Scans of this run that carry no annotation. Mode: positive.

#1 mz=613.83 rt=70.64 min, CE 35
dominant, 60-100%: [257.2640,595.3638,437.2906,325.1921]
major, 25-60%: [352.1653,577.4094,549.2761,482.9695,567.5591,446.8081]

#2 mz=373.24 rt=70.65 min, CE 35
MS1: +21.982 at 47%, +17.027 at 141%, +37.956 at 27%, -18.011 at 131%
dominant, 60-100%: [355.3215]
minor, 5-25%: [279.3112,273.1611,356.2179,327.0565,338.1603,282.2334,325.3372,291.1287]
trace, 0-5%: [337.2503]

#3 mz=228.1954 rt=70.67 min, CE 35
dominant, 60-100%: [193.1598,211.1868]
major, 25-60%: [175.2013,210.2015]
trace, 0-5%: [97.0916,110.8416,186.8218,109.0597,135.0623,95.0200]

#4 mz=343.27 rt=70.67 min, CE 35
dominant, 60-100%: [325.3077]
trace, 0-5%: [289.2275]

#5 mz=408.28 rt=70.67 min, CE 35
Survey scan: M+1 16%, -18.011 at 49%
dominant, 60-100%: [390.2265]
major, 25-60%: [373.1515,399.4689]
minor, 5-25%: [391.1198,355.4193,253.1226,237.2719,344.4173,226.1697,272.2267]

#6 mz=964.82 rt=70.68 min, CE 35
dominant, 60-100%: [925.9412,834.1052,808.1552,900.6560]
major, 25-60%: [946.3772,718.3647,921.8256]
minor, 5-25%: [784.3066]

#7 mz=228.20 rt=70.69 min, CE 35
dominant, 60-100%: [193.1644,211.0931]
major, 25-60%: [175.0693,210.1852]
trace, 0-5%: [151.1154,147.0913,119.0011,109.1333,186.9294,95.0667]

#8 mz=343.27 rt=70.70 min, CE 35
dominant, 60-100%: [325.2772]
minor, 5-25%: [307.1471]

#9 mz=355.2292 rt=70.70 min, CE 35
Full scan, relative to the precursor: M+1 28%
dominant, 60-100%: [337.3183]
major, 25-60%: [313.8303]
trace, 0-5%: [201.1049,319.3575,239.2336,229.1572,267.2264,346.3701,246.9196,291.2547]

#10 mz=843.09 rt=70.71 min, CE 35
dominant, 60-100%: [812.9318,748.5518,625.2961,762.1565,690.9990]
major, 25-60%: [788.5842,462.2792,528.2388,416.9327,806.6324]

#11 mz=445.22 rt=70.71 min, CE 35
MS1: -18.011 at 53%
dominant, 60-100%: [427.2029,398.8620,284.2665]
major, 25-60%: [209.2432,409.3095,366.3391,357.2386,411.0185,371.7843,329.3386]

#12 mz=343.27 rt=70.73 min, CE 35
dominant, 60-100%: [325.2662]
trace, 0-5%: [326.2166,252.9720,259.0273,307.1346]

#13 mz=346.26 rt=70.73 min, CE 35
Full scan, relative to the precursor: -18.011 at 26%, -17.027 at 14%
dominant, 60-100%: [328.0224,275.2571,329.1898,293.3348,311.1864]
major, 25-60%: [310.2701,255.3130,207.1919,337.2533]
minor, 5-25%: [229.1584]

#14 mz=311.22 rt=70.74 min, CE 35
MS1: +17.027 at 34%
dominant, 60-100%: [293.1696]
minor, 5-25%: [275.2599,265.1480,253.0734,251.1758,185.0500,220.9350,223.1431]
trace, 0-5%: [213.1103,283.0970]

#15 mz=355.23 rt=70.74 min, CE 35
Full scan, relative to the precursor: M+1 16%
dominant, 60-100%: [337.3215]
minor, 5-25%: [313.6657,319.2758]
trace, 0-5%: [261.2030,225.1021,265.2136,314.3192]

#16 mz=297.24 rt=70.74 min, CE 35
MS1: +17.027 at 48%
dominant, 60-100%: [279.2196]
minor, 5-25%: [243.0583,239.0654,183.0970,261.0803,255.0890,287.8680,225.1176,154.9631,251.2510]

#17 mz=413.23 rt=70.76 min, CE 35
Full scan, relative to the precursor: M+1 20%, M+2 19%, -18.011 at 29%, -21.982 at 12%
dominant, 60-100%: [395.2385]
minor, 5-25%: [323.1916,377.3238,254.1413,327.1750,313.2804,325.2079,283.1397,297.1674,293.1944]

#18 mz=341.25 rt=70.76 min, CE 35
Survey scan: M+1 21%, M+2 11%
dominant, 60-100%: [323.2333]
trace, 0-5%: [247.2437,305.2891,135.0551,245.1873]

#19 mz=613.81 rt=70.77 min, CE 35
dominant, 60-100%: [596.3738]
major, 25-60%: [595.5223,523.4436,555.2694,493.0601,576.5060,604.2471,293.2492]
minor, 5-25%: [605.4084,444.9597]

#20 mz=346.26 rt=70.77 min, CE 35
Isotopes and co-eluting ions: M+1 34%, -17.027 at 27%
dominant, 60-100%: [328.2107]
major, 25-60%: [275.2935,329.1366,200.0869,256.8339]
minor, 5-25%: [311.0988,314.2737,310.3665,226.9344,197.0389]

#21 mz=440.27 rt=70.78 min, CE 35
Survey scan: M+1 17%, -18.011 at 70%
dominant, 60-100%: [422.4036,423.1400,197.0117,387.1377]
major, 25-60%: [405.3512,396.3250,350.2941,200.0825,394.8519,403.2181]

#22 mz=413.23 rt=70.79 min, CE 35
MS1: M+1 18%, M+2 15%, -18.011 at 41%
dominant, 60-100%: [395.2375]
minor, 5-25%: [311.1838,269.2186,325.1306,299.3115,271.0962,313.2600,257.1929,297.3000,377.2633]

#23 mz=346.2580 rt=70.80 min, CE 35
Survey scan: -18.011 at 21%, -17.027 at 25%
dominant, 60-100%: [328.1403,293.3068]
major, 25-60%: [275.2798,279.2705,328.9310]
minor, 5-25%: [314.6784,193.1073,230.1577,223.0305,185.0909]

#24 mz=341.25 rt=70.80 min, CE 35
dominant, 60-100%: [323.2543]
trace, 0-5%: [295.2092,151.1584,267.1615,135.0408,291.1406,157.0706]

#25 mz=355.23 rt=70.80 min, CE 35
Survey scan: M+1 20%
dominant, 60-100%: [337.2662]
minor, 5-25%: [314.0497,319.2241]
trace, 0-5%: [281.3055,243.0864,225.2679,295.1797,199.2206,283.0948]

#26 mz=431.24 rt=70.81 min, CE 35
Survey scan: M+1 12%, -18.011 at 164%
dominant, 60-100%: [413.3110]
major, 25-60%: [397.4250,283.1788,357.4291,343.4043]
minor, 5-25%: [395.2081,217.0871,286.0994,301.1035,287.0393]

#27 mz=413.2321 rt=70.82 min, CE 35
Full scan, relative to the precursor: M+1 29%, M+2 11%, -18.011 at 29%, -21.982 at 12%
dominant, 60-100%: [395.2530]
minor, 5-25%: [313.2034,297.2009,291.1505,311.2960,377.3258,283.1276,241.1309,325.2520,255.2620]

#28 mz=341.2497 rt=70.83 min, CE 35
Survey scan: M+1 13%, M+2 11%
dominant, 60-100%: [323.3671]
trace, 0-5%: [305.3389,135.1392,170.9000,193.1533,183.0459,200.0418,267.1799,168.8183,143.0977]

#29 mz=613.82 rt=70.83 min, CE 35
dominant, 60-100%: [595.1634,443.3015,523.2429]
major, 25-60%: [492.4265,533.2836,432.9360,450.5450,528.2379,567.4943,359.3279]

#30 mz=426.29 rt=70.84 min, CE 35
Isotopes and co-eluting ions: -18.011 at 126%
dominant, 60-100%: [408.3986,336.2036]
major, 25-60%: [409.1806,399.1401,407.7239]
minor, 5-25%: [380.8782,380.1661,366.2252,315.0852,294.7832]

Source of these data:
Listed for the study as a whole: food metagenome, blank sample
Instrument: LTQ-FT (Thermo Fisher Scientific)
Sample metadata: organism: food metagenome; food: Honey
Data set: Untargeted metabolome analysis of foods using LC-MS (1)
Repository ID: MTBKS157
